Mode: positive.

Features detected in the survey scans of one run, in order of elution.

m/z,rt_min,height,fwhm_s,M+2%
201.006,7.49,2.0e1,4,-
283.068,7.50,5.7e1,5,-
285.068,7.50,3.3e1,4,-
211.132,7.50,3.1e1,9,-
193.126,7.50,1.5e1,4,-
155.000,7.51,2.1e1,6,-
284.069,7.53,1.5e1,5,-
348.276,7.54,4.3e1,7,-
696.388,7.54,2.2e1,3,-
313.239,7.54,1.8e1,6,-
107.089,7.54,1.6e1,3,-
297.225,7.54,1.6e1,6,-
507.370,7.55,6.9e1,3,-
267.069,7.55,4.2e1,5,-
135.118,7.55,3.8e1,5,-
376.308,7.55,3.7e1,3,-
1097.570,7.55,3.4e1,4,-
489.365,7.55,3.3e1,5,-
607.459,7.55,3.0e1,4,-
121.102,7.55,2.3e1,3,-
151.114,7.55,1.8e1,6,-
362.290,7.56,4.9e1,7,-
683.468,7.56,4.3e1,6,-
712.412,7.56,4.2e1,8,-
685.447,7.56,3.7e1,6,-
133.103,7.56,3.5e1,5,-
721.415,7.56,2.4e1,7,-
625.472,7.56,2.3e1,4,-
617.303,7.56,2.3e1,4,-
259.206,7.56,1.8e1,4,-
995.437,7.56,1.6e1,4,-
667.224,7.56,1.4e1,5,-
589.453,7.56,1.2e1,4,-
998.463,7.57,1.4e1,3,-
386.174,7.58,2.3e1,7,-
323.084,7.59,5.9e1,4,-
369.209,7.59,2.6e1,5,-
325.097,7.59,1.3e1,6,-
308.101,7.59,2.5e1,5,-
105.072,7.59,1.3e1,17,-
